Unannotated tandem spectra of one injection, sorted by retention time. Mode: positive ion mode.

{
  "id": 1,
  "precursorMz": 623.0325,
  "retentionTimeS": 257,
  "peak_list": [[289.9307,8],[331.9447,14],[351.9510,10],[393.9636,21],[413.9714,13],[415.9651,15],[455.9837,18],[457.9799,6],[475.9890,19],[477.9853,36],[540.0037,94],[541.0059,9],[558.0154,31],[623.0322,100]]
}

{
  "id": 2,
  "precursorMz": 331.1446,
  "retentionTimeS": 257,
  "peak_list": [[185.0401,19],[187.0573,11],[201.0737,18],[203.0526,68],[211.0594,26],[215.0533,16],[227.0900,18],[229.0691,65],[243.1246,13],[267.1257,11],[285.1371,15],[313.1315,33],[329.1637,27],[331.1446,100]]
}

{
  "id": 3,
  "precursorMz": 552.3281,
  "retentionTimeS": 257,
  "peak_list": [[104.0786,21],[124.9744,4],[184.0540,100],[185.0573,5],[312.1123,5],[424.2040,11],[464.2379,5],[518.3200,6]]
}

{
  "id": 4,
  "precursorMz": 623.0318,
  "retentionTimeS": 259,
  "peak_list": [[289.9309,5],[331.9437,11],[351.9513,7],[393.9642,18],[413.9713,12],[415.9661,10],[455.9844,18],[457.9778,6],[475.9901,22],[477.9860,31],[540.0040,89],[541.0069,11],[558.0145,30],[623.0320,100]]
}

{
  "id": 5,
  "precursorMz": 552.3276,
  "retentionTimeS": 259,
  "peak_list": [[104.0788,19],[184.0538,100],[185.0565,7],[256.0802,7],[312.1109,6],[424.2036,16],[518.3227,7],[549.3358,5]]
}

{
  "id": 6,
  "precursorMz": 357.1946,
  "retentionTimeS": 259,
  "peak_list": [[109.0356,7],[147.0931,11],[155.0641,14],[159.0972,9],[161.1124,10],[173.0741,9],[176.0883,10],[187.0910,7],[197.1136,8],[211.1314,10],[253.1809,26],[355.1795,10],[355.2560,14],[357.1964,100]]
}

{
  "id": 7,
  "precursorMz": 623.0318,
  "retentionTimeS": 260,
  "peak_list": [[289.9327,7],[331.9427,12],[351.9514,9],[393.9643,20],[413.9714,13],[415.9655,11],[455.9835,19],[457.9800,6],[475.9899,21],[477.9856,38],[540.0045,99],[541.0058,10],[558.0164,33],[623.0324,100]]
}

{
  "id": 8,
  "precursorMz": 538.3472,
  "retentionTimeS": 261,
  "peak_list": [[104.0793,10],[124.9737,4],[184.0540,100],[185.0572,7],[520.3368,16],[521.3426,5]]
}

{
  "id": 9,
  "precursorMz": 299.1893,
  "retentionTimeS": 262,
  "peak_list": [[131.0606,9],[145.0780,100],[146.0811,10],[147.0932,4],[169.0803,7],[197.1152,9],[284.1647,8],[299.1889,33]]
}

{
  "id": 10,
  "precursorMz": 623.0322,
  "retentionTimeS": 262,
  "peak_list": [[289.9328,5],[331.9440,12],[351.9532,7],[393.9635,19],[413.9716,9],[415.9662,11],[455.9829,19],[457.9779,5],[475.9908,18],[477.9857,31],[540.0043,81],[541.0057,10],[558.0152,28],[623.0316,100]]
}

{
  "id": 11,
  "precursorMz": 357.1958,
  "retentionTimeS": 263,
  "peak_list": [[93.0400,3],[105.0426,3],[107.0577,4],[121.0783,3],[133.0784,4],[145.0787,7],[149.0746,3],[159.0554,4],[173.0422,3],[173.1120,4],[185.1098,4],[253.1441,6],[299.1850,4],[357.1947,100]]
}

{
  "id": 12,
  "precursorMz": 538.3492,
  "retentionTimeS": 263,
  "peak_list": [[104.0790,19],[184.0536,100],[185.0576,6],[520.3365,18],[521.3384,6]]
}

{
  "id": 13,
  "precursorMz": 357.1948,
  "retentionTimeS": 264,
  "peak_list": [[91.0251,5],[105.0408,6],[145.0412,11],[157.0780,8],[171.0607,6],[171.0964,8],[191.0529,15],[231.0853,24],[239.1276,5],[253.1464,12],[299.1500,7],[313.1682,8],[355.1789,6],[357.1952,100]]
}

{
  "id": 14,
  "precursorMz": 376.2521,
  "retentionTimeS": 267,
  "peak_list": [[125.0460,2],[126.0305,2],[208.1274,6],[209.1115,20],[210.1116,3],[218.1134,7],[219.0974,2],[275.1632,12],[292.1907,28],[293.1752,18],[302.1755,31],[303.1780,7],[358.2411,4],[376.2517,100]]
}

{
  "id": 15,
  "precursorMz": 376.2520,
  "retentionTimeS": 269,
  "peak_list": [[208.1272,5],[209.1116,24],[218.1140,7],[219.0897,4],[275.1626,12],[276.1654,4],[292.1915,31],[293.1754,22],[294.1792,4],[302.1749,33],[303.1781,4],[315.1809,4],[358.2363,3],[376.2526,100]]
}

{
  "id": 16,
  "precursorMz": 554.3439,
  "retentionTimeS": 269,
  "peak_list": [[104.0787,25],[124.9752,4],[184.0539,100],[185.0549,6],[424.2030,31],[425.2084,7],[520.3359,6],[536.3328,5],[554.3453,8]]
}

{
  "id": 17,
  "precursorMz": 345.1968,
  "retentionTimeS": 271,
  "peak_list": [[157.0425,8],[161.0768,8],[171.0602,25],[188.0638,8],[203.0897,100],[204.0923,10],[211.0938,8],[215.0901,14],[217.1058,6],[227.1240,9],[229.1053,16],[267.1598,13],[285.1739,6],[345.1968,10]]
}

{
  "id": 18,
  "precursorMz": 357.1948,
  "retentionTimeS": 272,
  "peak_list": [[76.9737,8],[81.0369,8],[105.0392,5],[107.0550,8],[119.0572,6],[121.0738,7],[123.0906,6],[131.0628,6],[133.0776,5],[145.0780,6],[147.0925,5],[187.0947,6],[355.1761,8],[357.1934,100]]
}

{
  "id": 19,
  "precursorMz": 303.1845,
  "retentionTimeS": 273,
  "peak_list": [[121.0752,100],[131.0614,20],[133.0764,25],[137.0718,56],[139.0878,32],[143.0626,20],[145.0784,19],[149.0736,22],[157.0787,24],[163.0904,40],[199.1303,20],[239.1643,22],[257.1767,100],[303.1830,70]]
}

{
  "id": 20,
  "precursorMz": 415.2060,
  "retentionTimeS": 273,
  "peak_list": [[107.0580,9],[119.0592,100],[120.0630,10],[135.0565,13]]
}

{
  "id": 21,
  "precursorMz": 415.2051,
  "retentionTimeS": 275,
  "peak_list": [[91.0241,4],[107.0575,14],[119.0594,100],[120.0629,10],[133.0407,4],[135.0567,12],[413.2233,5]]
}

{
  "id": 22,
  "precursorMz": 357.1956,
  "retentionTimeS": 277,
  "peak_list": [[91.0236,9],[95.0562,6],[107.0585,7],[135.0939,12],[145.0804,9],[157.0794,6],[161.1135,8],[175.1278,6],[181.1013,5],[197.1119,7],[247.1564,6],[253.1807,5],[355.1816,6],[357.1948,100]]
}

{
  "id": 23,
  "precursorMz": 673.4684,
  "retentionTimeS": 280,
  "peak_list": [[135.0928,8],[149.1093,11],[209.1363,8],[255.1971,9],[273.2082,27],[274.2114,6],[291.2206,100],[292.2241,24],[301.2047,85],[302.2077,19],[319.2162,44],[320.2198,10],[337.2285,51],[338.2301,14]]
}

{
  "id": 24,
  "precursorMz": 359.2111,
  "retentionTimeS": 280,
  "peak_list": [[95.0556,11],[109.0728,6],[119.0606,7],[301.0599,14],[315.0712,7],[326.0685,10],[329.0567,100],[330.0608,14],[343.0725,9],[344.0774,12],[349.1962,12],[350.2007,10],[357.1984,10],[359.2110,9]]
}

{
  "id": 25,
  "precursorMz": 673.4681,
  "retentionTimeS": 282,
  "peak_list": [[135.0916,10],[149.1103,13],[209.1361,7],[273.2083,30],[274.2124,9],[283.1937,10],[291.2199,100],[292.2246,20],[301.2050,88],[302.2083,21],[319.2169,41],[320.2191,11],[337.2285,45],[338.2315,11]]
}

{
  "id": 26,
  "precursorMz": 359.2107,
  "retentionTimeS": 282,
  "peak_list": [[121.0023,5],[301.0598,13],[315.0766,5],[326.0690,9],[329.0560,100],[330.0596,17],[343.0701,6],[344.0808,15]]
}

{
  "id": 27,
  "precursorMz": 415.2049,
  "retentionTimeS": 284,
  "peak_list": [[91.0253,6],[103.0249,4],[107.0573,15],[117.0450,5],[119.0594,100],[120.0639,10],[133.0402,6],[133.0743,5],[135.0561,14],[147.0945,4],[161.0745,6],[413.2208,6]]
}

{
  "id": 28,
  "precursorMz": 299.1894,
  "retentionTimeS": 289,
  "peak_list": [[131.0615,26],[133.0753,31],[145.0790,30],[155.0642,100],[157.0779,16],[159.0951,36],[169.0793,37],[173.1122,29],[183.0978,17],[185.1130,16],[197.1143,50],[211.1300,52],[253.1809,88],[254.1852,24]]
}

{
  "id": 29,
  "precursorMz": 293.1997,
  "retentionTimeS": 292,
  "peak_list": [[97.0326,6],[105.0422,12],[107.0578,10],[121.0382,6],[129.0469,5],[135.0573,6],[147.0964,6],[151.0891,14],[159.0970,6],[161.0757,6],[221.1145,6],[293.1988,100]]
}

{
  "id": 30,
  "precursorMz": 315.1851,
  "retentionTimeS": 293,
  "peak_list": [[131.0609,6],[145.0415,9],[147.0579,9],[157.0430,8],[171.0598,14],[173.0760,4],[187.0928,100],[188.0962,12],[199.0934,15],[209.1154,6],[213.1100,17],[227.1268,8],[269.1768,4],[315.1854,12]]
}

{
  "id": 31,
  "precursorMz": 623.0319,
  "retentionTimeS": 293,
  "peak_list": [[289.9323,7],[331.9442,13],[351.9524,8],[393.9638,23],[413.9710,14],[415.9672,15],[455.9823,16],[457.9802,6],[475.9906,21],[477.9858,37],[540.0042,99],[541.0056,11],[558.0152,28],[623.0328,100]]
}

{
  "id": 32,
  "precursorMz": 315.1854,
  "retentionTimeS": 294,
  "peak_list": [[131.0609,6],[145.0418,9],[147.0577,9],[157.0431,8],[171.0598,17],[173.0758,5],[187.0926,100],[188.0962,11],[199.0940,17],[209.1145,6],[213.1106,15],[227.1270,7],[269.1764,5],[315.1849,12]]
}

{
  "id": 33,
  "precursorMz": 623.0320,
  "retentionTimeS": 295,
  "peak_list": [[289.9330,6],[331.9444,11],[351.9513,6],[393.9636,18],[413.9711,11],[415.9676,10],[455.9830,15],[457.9802,5],[475.9901,19],[477.9854,38],[540.0043,92],[541.0056,9],[558.0148,29],[623.0319,100]]
}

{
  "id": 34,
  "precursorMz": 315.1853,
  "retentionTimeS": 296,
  "peak_list": [[131.0608,6],[145.0411,9],[147.0575,10],[157.0429,7],[171.0599,14],[173.0757,4],[187.0926,100],[188.0958,11],[199.0936,16],[209.1157,6],[213.1107,14],[227.1258,8],[315.1846,11]]
}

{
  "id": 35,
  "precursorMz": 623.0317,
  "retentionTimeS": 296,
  "peak_list": [[289.9317,5],[331.9441,9],[351.9512,7],[393.9630,19],[413.9700,13],[415.9666,13],[455.9832,15],[457.9793,6],[475.9894,17],[477.9849,34],[540.0039,86],[541.0063,9],[558.0151,28],[623.0323,100]]
}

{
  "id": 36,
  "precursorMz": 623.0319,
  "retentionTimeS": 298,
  "peak_list": [[289.9305,6],[331.9453,11],[351.9516,8],[393.9647,21],[413.9721,12],[415.9679,14],[455.9844,19],[457.9814,7],[475.9908,18],[477.9861,36],[540.0041,85],[541.0072,11],[558.0158,30],[623.0318,100]]
}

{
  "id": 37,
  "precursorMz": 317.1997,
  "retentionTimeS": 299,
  "peak_list": [[109.0731,11],[121.0752,11],[131.0619,12],[133.0785,8],[145.0776,10],[147.0588,15],[149.0735,100],[163.0897,9],[171.0610,10],[187.0930,26],[189.1086,9],[253.1789,11],[271.1924,18],[317.2008,23]]
}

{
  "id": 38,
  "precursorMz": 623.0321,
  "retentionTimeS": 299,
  "peak_list": [[289.9322,6],[331.9457,12],[351.9519,9],[393.9642,22],[413.9701,15],[415.9675,12],[455.9839,17],[457.9805,6],[475.9904,23],[477.9854,37],[540.0045,91],[541.0071,10],[558.0164,33],[623.0319,100]]
}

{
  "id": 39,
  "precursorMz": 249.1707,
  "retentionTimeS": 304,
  "peak_list": [[124.0614,17],[133.0404,4],[137.0364,26],[175.0900,6],[177.0707,5],[193.1037,100],[194.1074,9],[249.1710,25]]
}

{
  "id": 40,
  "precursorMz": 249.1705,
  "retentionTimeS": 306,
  "peak_list": [[93.0394,5],[105.0429,6],[124.0606,20],[131.0615,5],[137.0364,30],[138.0391,7],[193.1036,100],[194.1048,6],[249.1710,32]]
}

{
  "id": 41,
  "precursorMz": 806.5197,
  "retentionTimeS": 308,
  "peak_list": [[184.0542,1],[206.1111,1],[207.0821,2],[247.1162,2],[317.2000,1],[335.2094,3],[336.2133,1],[471.3431,1],[493.3274,1],[778.5240,1],[779.5255,1],[803.4809,1],[804.4947,1],[806.5192,100]]
}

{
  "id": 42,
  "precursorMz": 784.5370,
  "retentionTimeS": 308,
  "peak_list": [[185.1089,45],[227.1606,82],[261.1459,46],[298.2016,98],[332.1872,60],[340.2496,42],[374.2354,61],[411.2908,59],[445.2770,67],[558.3646,75],[626.4257,46],[671.4516,71],[756.5414,45],[784.5370,100]]
}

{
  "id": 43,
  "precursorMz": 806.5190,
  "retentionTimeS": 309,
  "peak_list": [[163.0903,1],[184.0541,4],[207.0830,3],[247.1141,1],[317.1978,2],[335.2076,4],[336.2141,1],[471.3469,2],[481.2918,1],[495.2738,1],[778.5247,1],[803.4382,1],[804.4921,1],[806.5194,100]]
}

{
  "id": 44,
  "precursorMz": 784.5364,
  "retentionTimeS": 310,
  "peak_list": [[185.1097,25],[227.1594,52],[261.1455,49],[298.2003,67],[317.1982,100],[332.1873,36],[340.2523,33],[374.2354,35],[411.2899,38],[445.2765,30],[513.3469,30],[558.3619,57],[671.4512,29],[784.5320,65]]
}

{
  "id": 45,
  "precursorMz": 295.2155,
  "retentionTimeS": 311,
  "peak_list": [[79.0221,32],[81.0023,26],[81.0383,30],[93.0412,38],[95.0204,39],[95.0557,44],[105.0419,41],[109.0735,32],[119.0591,35],[133.0767,36],[135.0925,29],[151.0888,100],[165.1058,35],[179.1234,52]]
}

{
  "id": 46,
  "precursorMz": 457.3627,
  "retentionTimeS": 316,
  "peak_list": [[95.0555,11],[107.0578,10],[119.0601,12],[133.0767,12],[135.0932,15],[157.0780,11],[161.1109,14],[175.1274,12],[189.1442,15],[235.1544,10],[439.3517,14],[455.2723,20],[455.3384,13],[457.3626,100]]
}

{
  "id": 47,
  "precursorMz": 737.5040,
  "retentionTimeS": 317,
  "peak_list": [[125.0359,1],[147.0578,1],[147.0940,2],[184.0541,5],[191.0856,1],[317.2004,3],[318.2036,1],[371.2017,1],[437.1887,1],[680.4683,1],[734.3647,1],[734.4347,1],[735.4520,3],[737.5039,100]]
}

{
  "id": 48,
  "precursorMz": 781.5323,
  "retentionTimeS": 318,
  "peak_list": [[91.0245,1],[184.0548,3],[317.1573,1],[321.2298,2],[437.1917,1],[465.2930,1],[481.2901,3],[482.2999,2],[483.3095,4],[484.3098,2],[485.3180,1],[778.4725,1],[779.4480,2],[781.5306,100]]
}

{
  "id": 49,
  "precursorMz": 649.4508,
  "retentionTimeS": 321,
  "peak_list": [[133.0751,2],[145.0772,2],[149.1107,2],[165.0671,2],[184.0539,16],[207.0810,7],[315.1852,4],[317.2010,2],[331.1819,3],[335.2071,2],[337.2267,7],[351.2416,4],[647.3692,6],[649.4505,100]]
}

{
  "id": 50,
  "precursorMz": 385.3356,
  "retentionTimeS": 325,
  "peak_list": [[95.0568,25],[97.0361,14],[97.0723,13],[103.0219,16],[109.0732,17],[123.0933,12],[149.1114,19],[268.2869,100],[269.2900,26],[292.2874,38],[293.2864,14],[310.3004,78],[311.2971,26],[385.3355,33]]
}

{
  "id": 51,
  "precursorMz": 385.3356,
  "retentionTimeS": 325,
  "peak_list": [[83.0546,11],[95.0564,13],[97.0359,12],[101.0433,9],[103.0218,9],[107.0574,10],[109.0729,21],[149.1098,14],[268.2867,100],[269.2899,21],[292.2892,37],[310.2990,76],[311.2992,24],[385.3362,28]]
}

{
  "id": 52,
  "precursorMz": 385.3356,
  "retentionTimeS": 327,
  "peak_list": [[95.0559,10],[97.0358,11],[97.0721,13],[109.0737,13],[111.0887,8],[121.0751,10],[149.1089,12],[268.2866,100],[269.2899,16],[292.2891,28],[293.2759,10],[310.3001,59],[311.2986,26],[385.3362,20]]
}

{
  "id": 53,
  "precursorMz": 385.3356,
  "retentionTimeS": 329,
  "peak_list": [[83.0553,9],[95.0557,11],[97.0362,12],[97.0721,9],[103.0223,9],[109.0735,14],[149.1098,10],[268.2871,100],[269.2909,21],[292.2881,36],[293.2814,10],[310.3003,52],[311.2999,24],[385.3356,22]]
}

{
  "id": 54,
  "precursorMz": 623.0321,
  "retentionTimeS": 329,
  "peak_list": [[269.9247,5],[289.9319,5],[331.9447,8],[351.9514,6],[393.9641,18],[413.9722,10],[415.9668,11],[455.9838,15],[475.9899,17],[477.9857,31],[540.0045,85],[541.0063,12],[558.0142,28],[623.0322,100]]
}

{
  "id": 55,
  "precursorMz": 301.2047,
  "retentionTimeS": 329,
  "peak_list": [[105.0416,14],[109.0745,7],[117.0432,24],[131.0612,34],[133.0769,100],[134.0798,10],[143.0619,11],[145.0784,8],[147.0941,13],[159.0960,37],[171.0950,7],[173.1121,33],[185.1129,11],[255.1960,6]]
}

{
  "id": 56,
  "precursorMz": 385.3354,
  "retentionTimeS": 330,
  "peak_list": [[95.0566,10],[96.0524,10],[97.0357,14],[97.0724,8],[103.0222,8],[107.0578,10],[149.1103,9],[268.2868,100],[269.2880,19],[282.3038,10],[292.2886,30],[310.2991,56],[311.2977,23],[385.3344,17]]
}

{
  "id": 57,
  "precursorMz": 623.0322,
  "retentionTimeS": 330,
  "peak_list": [[289.9308,8],[331.9437,12],[351.9521,9],[393.9637,20],[413.9709,15],[415.9658,11],[455.9842,16],[457.9790,6],[475.9899,18],[477.9851,36],[540.0043,89],[541.0063,9],[558.0155,29],[623.0314,100]]
}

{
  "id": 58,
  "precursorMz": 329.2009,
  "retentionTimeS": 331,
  "peak_list": [[109.0769,5],[145.0400,6],[147.0570,4],[149.0704,5],[157.0428,7],[171.0602,16],[187.0933,100],[188.0974,15],[199.0928,11],[213.1093,26],[214.1152,5],[227.1287,14],[251.1641,4],[269.1790,7]]
}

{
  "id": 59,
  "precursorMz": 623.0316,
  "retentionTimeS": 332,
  "peak_list": [[289.9318,6],[331.9449,9],[351.9496,6],[393.9651,24],[413.9708,15],[415.9673,11],[455.9820,20],[457.9765,6],[475.9897,21],[477.9857,35],[540.0039,89],[541.0065,9],[558.0154,29],[623.0315,100]]
}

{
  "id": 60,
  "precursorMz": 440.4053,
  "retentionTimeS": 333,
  "peak_list": [[102.0625,10],[109.0742,5],[121.0749,4],[123.0911,5],[133.0765,6],[145.0809,5],[161.1107,7],[175.0909,4],[283.2503,71],[284.2535,12],[300.2787,13],[340.3121,100],[341.3146,30],[440.4049,49]]
}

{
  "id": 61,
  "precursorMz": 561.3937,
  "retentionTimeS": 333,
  "peak_list": [[93.0393,5],[131.0604,8],[139.0898,4],[175.1300,4],[177.1095,5],[184.0555,22],[193.1018,5],[257.1391,5],[498.3575,5],[501.3138,4],[558.3555,5],[559.3293,8],[559.3909,8],[561.3982,100]]
}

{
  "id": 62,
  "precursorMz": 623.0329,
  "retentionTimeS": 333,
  "peak_list": [[289.9306,9],[331.9439,15],[351.9523,9],[393.9640,23],[413.9709,16],[415.9673,17],[455.9837,23],[457.9797,8],[475.9900,22],[477.9849,40],[540.0044,100],[541.0072,11],[558.0146,36],[623.0320,98]]
}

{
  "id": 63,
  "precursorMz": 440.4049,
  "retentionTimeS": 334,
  "peak_list": [[81.0393,5],[95.0563,7],[102.0633,12],[119.0581,4],[123.0918,6],[149.1087,4],[175.0925,6],[283.2513,72],[284.2537,17],[300.2801,13],[340.3120,100],[341.3148,31],[440.4030,48]]
}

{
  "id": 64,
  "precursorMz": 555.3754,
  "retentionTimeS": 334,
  "peak_list": [[495.3535,100],[496.3556,27],[497.3578,5],[553.3762,5],[555.3744,16]]
}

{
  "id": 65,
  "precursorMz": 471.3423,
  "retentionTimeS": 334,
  "peak_list": [[119.0602,64],[135.0920,100],[147.0948,88],[149.1078,75],[161.1114,65],[175.1286,97],[187.1268,66],[189.1453,97],[203.1606,58],[235.1546,71],[468.3077,82],[468.3509,94],[469.3262,92],[471.3360,67]]
}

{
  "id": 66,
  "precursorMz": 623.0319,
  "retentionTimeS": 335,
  "peak_list": [[289.9315,7],[331.9449,13],[351.9503,9],[393.9638,23],[413.9707,17],[415.9663,14],[455.9833,19],[457.9790,7],[475.9908,24],[477.9853,41],[540.0043,92],[541.0074,11],[558.0148,34],[623.0323,100]]
}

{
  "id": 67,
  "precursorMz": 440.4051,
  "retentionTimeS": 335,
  "peak_list": [[95.0567,8],[102.0640,15],[109.0734,6],[123.0922,10],[133.0760,11],[159.0934,7],[173.0734,6],[175.0900,6],[283.2505,71],[284.2535,23],[300.2787,18],[340.3126,100],[341.3168,28],[440.4008,56]]
}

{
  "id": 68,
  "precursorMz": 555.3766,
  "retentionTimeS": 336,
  "peak_list": [[184.0531,5],[495.3520,100],[496.3551,36],[497.3566,9],[553.3432,9],[555.3716,27]]
}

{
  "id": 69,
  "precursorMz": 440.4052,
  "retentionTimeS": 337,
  "peak_list": [[95.0563,8],[102.0640,23],[119.0595,7],[123.0904,7],[133.0756,8],[135.0925,5],[269.1804,5],[283.2519,74],[284.2556,22],[300.2798,15],[340.3123,100],[341.3159,28],[438.3661,8],[440.4017,46]]
}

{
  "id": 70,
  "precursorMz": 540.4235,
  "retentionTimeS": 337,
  "peak_list": [[102.0634,9],[123.0912,17],[283.2509,31],[284.2553,10],[340.3118,100],[341.3143,23],[366.3276,8],[540.4232,20]]
}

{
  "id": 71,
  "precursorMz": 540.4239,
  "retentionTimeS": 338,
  "peak_list": [[81.0388,4],[102.0633,10],[123.0911,16],[283.2506,38],[284.2526,9],[340.3123,100],[341.3154,27],[366.3298,5],[540.4232,24]]
}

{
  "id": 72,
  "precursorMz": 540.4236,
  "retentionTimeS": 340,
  "peak_list": [[81.0393,4],[102.0623,6],[123.0914,17],[256.2532,4],[283.2506,41],[284.2540,7],[340.3120,100],[341.3147,31],[342.3165,4],[366.3314,6],[540.4245,26]]
}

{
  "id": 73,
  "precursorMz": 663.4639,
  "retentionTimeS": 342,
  "peak_list": [[95.0560,2],[119.0595,2],[121.0741,2],[145.0774,2],[147.0936,2],[149.0744,2],[159.0976,2],[184.0542,18],[221.0982,2],[227.1106,2],[245.1311,3],[660.4183,3],[661.4073,7],[663.4642,100]]
}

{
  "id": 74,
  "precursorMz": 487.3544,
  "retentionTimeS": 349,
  "peak_list": [[95.0567,13],[107.0604,8],[133.0767,8],[135.0535,9],[135.0932,12],[177.1435,14],[423.3195,19],[425.3333,9],[469.3243,65],[470.3358,13],[485.1075,23],[485.3129,16],[485.3521,16],[487.3578,100]]
}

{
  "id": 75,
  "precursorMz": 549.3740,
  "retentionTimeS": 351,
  "peak_list": [[95.0582,9],[121.0745,5],[163.1257,5],[184.0555,10],[195.0794,9],[211.1318,5],[321.2241,5],[377.2626,6],[453.3535,6],[504.3628,5],[546.3478,5],[546.4806,8],[547.3514,17],[549.3737,100]]
}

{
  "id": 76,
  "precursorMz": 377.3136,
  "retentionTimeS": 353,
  "peak_list": [[95.0557,10],[107.0584,22],[149.1090,13],[157.0792,100],[158.0850,11],[159.0950,49],[160.0983,14],[183.0987,11],[211.1308,13],[223.1304,11],[251.1664,19],[252.1723,21],[253.1814,12],[377.3110,49]]
}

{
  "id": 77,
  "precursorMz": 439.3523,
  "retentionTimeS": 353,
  "peak_list": [[107.0574,13],[119.0590,18],[121.0755,18],[133.0768,15],[135.0929,23],[147.0938,19],[149.1098,18],[163.1263,15],[189.1451,47],[191.1604,55],[201.1456,17],[203.1618,100],[204.1651,17],[205.1774,19]]
}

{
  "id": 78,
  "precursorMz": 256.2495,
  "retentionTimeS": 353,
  "peak_list": [[88.0453,19],[102.0661,6],[172.1496,4],[212.2175,5],[256.2503,100]]
}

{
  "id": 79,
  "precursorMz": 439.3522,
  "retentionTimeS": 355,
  "peak_list": [[95.0569,16],[107.0579,19],[119.0593,20],[121.0754,19],[133.0769,22],[135.0927,19],[147.0942,17],[149.1095,23],[189.1442,53],[191.1611,68],[201.1465,15],[203.1622,100],[204.1647,18],[205.1774,22]]
}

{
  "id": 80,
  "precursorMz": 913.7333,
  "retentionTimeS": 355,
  "peak_list": [[163.1273,13],[189.1450,8],[191.1602,68],[192.1643,18],[203.1625,35],[205.1771,17],[207.1566,9],[249.1700,36],[393.3473,10],[411.3568,97],[412.3588,30],[439.3522,100],[440.3535,28],[441.3620,9]]
}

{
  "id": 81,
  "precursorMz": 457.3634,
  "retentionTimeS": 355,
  "peak_list": [[107.0587,38],[121.0746,36],[135.0922,33],[147.0938,40],[149.1107,59],[161.1113,29],[163.1268,100],[177.1445,29],[189.1453,45],[191.1609,31],[203.1610,53],[315.2223,47],[411.3542,85],[412.3595,33]]
}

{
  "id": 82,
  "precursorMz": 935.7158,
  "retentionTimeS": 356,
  "peak_list": [[479.3458,100],[480.3489,32],[481.2881,17],[481.3503,5],[482.2939,5],[497.3557,6]]
}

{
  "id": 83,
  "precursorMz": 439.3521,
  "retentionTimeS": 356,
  "peak_list": [[95.0553,15],[107.0580,15],[109.0739,13],[119.0592,15],[121.0751,19],[133.0767,18],[135.0920,20],[147.0933,15],[161.1117,20],[189.1448,41],[191.1608,42],[203.1618,100],[204.1654,14],[205.1771,18]]
}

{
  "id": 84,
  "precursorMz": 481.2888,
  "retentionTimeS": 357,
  "peak_list": [[140.0460,4],[168.0445,5],[355.2166,47],[356.2192,10],[357.2230,2],[373.2247,2],[451.2773,2],[479.3076,6],[479.3519,3],[481.2898,100]]
}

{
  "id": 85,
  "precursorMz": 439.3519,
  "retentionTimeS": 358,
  "peak_list": [[95.0557,15],[107.0582,16],[109.0744,17],[121.0754,21],[133.0769,24],[135.0927,24],[147.0942,19],[149.1098,26],[189.1444,47],[191.1604,60],[201.1465,16],[203.1616,100],[204.1642,16],[205.1777,24]]
}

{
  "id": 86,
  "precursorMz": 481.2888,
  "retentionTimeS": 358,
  "peak_list": [[140.0458,3],[168.0436,9],[355.2156,50],[356.2199,10],[373.2219,2],[479.3155,3],[479.3380,3],[481.2884,100]]
}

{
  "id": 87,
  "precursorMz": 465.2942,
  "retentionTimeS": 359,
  "peak_list": [[81.0379,4],[102.0641,12],[109.0732,4],[123.0893,5],[311.2841,63],[312.2868,7],[328.3101,10],[368.3451,100],[369.3453,16],[465.2928,42]]
}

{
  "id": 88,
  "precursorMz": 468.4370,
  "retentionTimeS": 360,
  "peak_list": [[102.0629,10],[311.2836,60],[312.2868,14],[328.3114,12],[329.3142,4],[368.3448,100],[369.3479,31],[465.2966,7],[465.3326,5],[466.3012,5],[468.4373,47]]
}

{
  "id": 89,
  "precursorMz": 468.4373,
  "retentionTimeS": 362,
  "peak_list": [[102.0631,12],[123.0909,4],[311.2845,55],[312.2880,16],[328.3115,15],[368.3439,100],[369.3490,26],[370.3515,4],[465.3413,4],[468.4357,46]]
}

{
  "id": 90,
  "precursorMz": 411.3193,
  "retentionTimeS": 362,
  "peak_list": [[69.0369,69],[95.0561,71],[119.0599,60],[131.0607,68],[143.0611,69],[147.0929,66],[157.0797,100],[159.0968,68],[171.0983,60],[185.1127,92],[211.1280,64],[213.1490,61],[269.1761,78],[411.3234,62]]
}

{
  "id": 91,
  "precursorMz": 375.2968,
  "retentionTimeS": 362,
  "peak_list": [[69.0367,14],[157.0791,20],[181.0818,9],[195.1009,11],[197.1129,12],[207.0976,10],[209.1147,27],[223.1340,12],[235.1308,34],[237.1469,10],[249.1488,61],[250.1568,46],[251.1624,22],[375.2966,100]]
}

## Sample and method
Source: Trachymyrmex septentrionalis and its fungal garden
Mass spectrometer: impact HD
Latitude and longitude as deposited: 39.78 N, 74.63 W
Extract: dichloromethane:methanol 2:1
Material: fungus garden
Study: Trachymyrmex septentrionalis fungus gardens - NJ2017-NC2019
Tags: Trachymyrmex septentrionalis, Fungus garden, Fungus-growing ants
